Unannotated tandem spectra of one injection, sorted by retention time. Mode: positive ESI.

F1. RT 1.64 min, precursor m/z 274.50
strong (>30%): 80.9485 149.0240 203.0535
medium (5-30%): 82.9453 90.9774 104.9928 135.0039 140.0690 150.0253 154.9691 158.9643 160.0346 162.0503 165.0139 204.0575 216.9246 225.0363 226.9524

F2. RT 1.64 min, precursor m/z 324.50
strong (>30%): 80.9465 203.0520
medium (5-30%): 82.9432 90.9751 135.0018 136.0466 138.9055 140.9018 154.9680 158.9630 160.0335 162.0486 164.0286 164.9199 172.9789 191.0404 204.0546 216.9222

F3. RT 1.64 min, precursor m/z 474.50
strong (>30%): 80.9481 160.0349 162.0507 191.0417 196.8649 198.8627 203.0530 216.9239 218.9204 226.9522 254.8255 256.8231 280.9622 312.7831 314.7795 316.7777 341.0194 445.1225

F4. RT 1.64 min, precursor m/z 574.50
strong (>30%): 160.0340 162.0487 191.0412 196.8652 198.8617 203.0535 206.8923 216.9244 226.9525 254.8257 256.8203 258.8184 335.9117 338.9200 372.7411 374.7374 376.9308
medium (5-30%): 378.9273

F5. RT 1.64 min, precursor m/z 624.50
strong (>30%): 160.0360 162.0516 191.0412 196.8666 198.8635 203.0542 216.9249 226.9529 254.8238 256.8237 258.8190 338.9236 383.1188 430.6939 432.6990
medium (5-30%): 206.8957 355.0738 396.8829

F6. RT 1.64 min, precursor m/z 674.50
strong (>30%): 203.0529 216.9243 256.8229
medium (5-30%): 160.0343 162.0505 191.0418 198.8640 219.0282 226.9521 254.8264 258.8178 372.7376 383.1136 402.8249 456.8415 488.6562 490.6512 657.2231

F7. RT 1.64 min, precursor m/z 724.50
strong (>30%): 203.0520 383.1162
medium (5-30%): 191.0402 216.9224 219.0260 226.9520 256.8190 372.7351 374.7315 430.6966 528.7648 538.7955 546.6180 548.6084 550.6055 596.7635 709.8168 712.6798

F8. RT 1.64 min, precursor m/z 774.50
strong (>30%): 203.0536 383.1185
medium (5-30%): 216.9230 219.0269 254.8253 430.6970 432.6958 488.6588 490.6600 546.6181 548.6046 550.6102 604.5743 606.5723 608.5668 664.5343 666.5306 668.5317

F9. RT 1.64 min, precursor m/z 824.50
strong (>30%): 203.0529 383.1157
medium (5-30%): 191.0376 219.0250 430.6941 488.6523 490.6509 606.5630 608.5679 662.5261 664.5284 666.5248 668.5197 778.4442 780.4487 782.4464 784.4368 802.4117

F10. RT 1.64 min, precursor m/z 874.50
strong (>30%): 203.0529 383.1155
medium (5-30%): 191.0416 219.0253 548.6083 664.5352 680.5115 682.4995 704.6383 780.4518 782.4443 784.4434 806.6050 852.6543 859.5502 863.5430 867.5941 869.7111

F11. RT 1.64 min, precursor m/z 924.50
strong (>30%): 203.0532 383.1163
medium (5-30%): 219.0270 546.6097 606.5750 608.5744 724.4779 747.6286 780.4536 782.4506 784.4503 790.4568 796.4197 800.4041 901.6952 904.5294 906.5542 922.6451

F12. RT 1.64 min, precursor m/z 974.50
strong (>30%): 203.0532 383.1176 780.4427 782.4432 784.4417
medium (5-30%): 219.0247 666.5226 778.4527 786.4387 788.6617 796.4196 798.4158 800.4154 802.4203 873.5541 952.6460 958.3267 967.5980

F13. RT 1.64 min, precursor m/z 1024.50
strong (>30%): 203.0536 383.1141 778.4505 780.4468 782.4379 784.4253 786.4308 796.4240 798.4200
medium (5-30%): 191.0438 792.4402 800.4076 808.5677 842.5210 847.1765 861.5206 1004.5898 1018.5367

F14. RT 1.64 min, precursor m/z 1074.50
strong (>30%): 203.0524 383.1163 778.4556 780.4545 782.4433 784.4360 859.5345 1056.5481 1061.7310 1064.5287 1066.5731 1068.5776 1071.5120
medium (5-30%): 219.0252 796.4258 800.4024 900.6766 1055.5133

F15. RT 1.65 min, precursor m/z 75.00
strong (>30%): 59.0603 60.0444
medium (5-30%): 58.0655 61.0408 70.0654
weak (<5%): 53.0014 53.0376 55.0544 56.0499 57.0586 58.8815 59.8598 59.8808 65.0375 68.0499 69.0448 71.0679 72.0805

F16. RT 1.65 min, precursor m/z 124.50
strong (>30%): 58.0649 60.0443 70.0645 118.0856
medium (5-30%): 55.0541 56.0500 59.0717 61.0401 71.0675 72.0801 80.9463 82.0258 84.0431 90.0547 104.1055 114.0650 116.0701 119.0875

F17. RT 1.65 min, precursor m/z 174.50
strong (>30%): 59.0617 70.0658 85.0296 118.0870 157.0977 162.1131
medium (5-30%): 60.0814 80.9488 84.0451 84.0815 100.0776 103.0401 116.0712 130.0870 143.1184 145.0500 163.0614 171.0776

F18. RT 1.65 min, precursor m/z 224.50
strong (>30%): 203.0529
medium (5-30%): 70.0657 80.9475 82.9442 90.9766 104.9921 113.1078 127.1232 157.0976 158.9647 160.0353 162.0507 191.0412 204.0571 205.0607 205.1602
weak (<5%): 149.0245 211.1552

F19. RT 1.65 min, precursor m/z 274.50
strong (>30%): 80.9483 149.0237 203.0529
medium (5-30%): 82.9452 90.9775 104.9931 135.0031 138.0526 140.0680 150.0239 154.9697 160.0350 162.0495 165.0139 204.0559 216.9224 221.0200 225.0341

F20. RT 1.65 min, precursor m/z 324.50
strong (>30%): 203.0519
medium (5-30%): 80.9468 82.9440 90.9759 135.0014 136.0475 138.0517 138.9057 140.0672 154.9689 158.9634 160.0340 162.0493 164.9208 172.9778 191.0410 204.0567 216.9229

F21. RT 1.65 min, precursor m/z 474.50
strong (>30%): 80.9482 160.0348 162.0515 191.0420 196.8658 198.8630 203.0534 216.9245 218.9204 226.9529 254.8262 256.8233 312.7843 314.7827 316.7771
medium (5-30%): 280.9624 338.9199 341.0221

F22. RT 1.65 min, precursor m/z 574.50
strong (>30%): 160.0338 162.0488 191.0392 196.8653 198.8615 203.0514 206.8933 216.9229 226.9513 254.8241 256.8207 258.8172 280.0886 338.9231 372.7354 374.7361 376.9275 378.9238

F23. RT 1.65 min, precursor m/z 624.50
strong (>30%): 160.0352 162.0504 191.0415 196.8672 198.8627 203.0545 216.9245 226.9535 254.8246 256.8235 258.8194 280.0943 338.9190 355.0699 430.6978 432.6946 610.1868 611.1902

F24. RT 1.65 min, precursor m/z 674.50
strong (>30%): 203.0532
medium (5-30%): 162.0502 191.0405 204.0553 216.9241 219.0289 226.9531 232.8982 254.8239 256.8213 258.8184 314.7812 372.7377 383.1188 488.6565 490.6520 492.8474 496.8398

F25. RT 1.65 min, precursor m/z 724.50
strong (>30%): 203.0536 383.1163
medium (5-30%): 191.0397 216.9238 219.0266 226.9523 256.8231 280.0936 372.7369 384.1216 400.8341 430.6947 526.7779 538.8011 548.6166 550.6134 552.7972 596.7590

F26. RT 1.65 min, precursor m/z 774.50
strong (>30%): 203.0532 383.1179
medium (5-30%): 216.9223 219.0269 226.9523 254.8220 256.8187 430.6968 432.6909 488.6523 490.6506 548.6134 604.5675 606.5701 608.5660 610.7599 664.5275 666.5275

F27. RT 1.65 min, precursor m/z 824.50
strong (>30%): 203.0533 383.1175
medium (5-30%): 191.0389 216.9225 219.0282 490.6516 548.6118 550.6162 632.7031 662.5317 664.5275 666.5245 668.5181 722.4716 724.4841 780.4523 782.4464 784.4447

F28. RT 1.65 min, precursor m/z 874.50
strong (>30%): 203.0531 383.1168
medium (5-30%): 219.0262 490.6503 682.5016 690.5557 714.6738 780.4473 782.4475 784.4502 798.4132 852.5599 852.8178 857.7968 864.5419 867.5424 869.5671 870.7156

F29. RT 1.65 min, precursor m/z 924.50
strong (>30%): 203.0542 383.1187
medium (5-30%): 219.0280 384.1193 724.4794 745.6124 760.6017 780.4431 782.4373 796.4215 798.4243 810.5219 859.5735 868.5447 908.5310 910.6466 911.7072 916.6377

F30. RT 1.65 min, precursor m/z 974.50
strong (>30%): 203.0513 383.1148
medium (5-30%): 219.0250 384.1191 572.7535 606.5690 627.7204 778.4537 780.4417 782.4407 784.4447 786.6266 792.4761 798.4245 816.6806 840.7244 954.5782 962.6673

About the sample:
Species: Homo sapiens
Instrument: TripleTOF 5600+
This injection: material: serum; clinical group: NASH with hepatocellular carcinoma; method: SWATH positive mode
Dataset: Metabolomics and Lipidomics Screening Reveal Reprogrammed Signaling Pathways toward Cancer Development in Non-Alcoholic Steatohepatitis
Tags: NASH, HCC, Cancer, Metabolomics
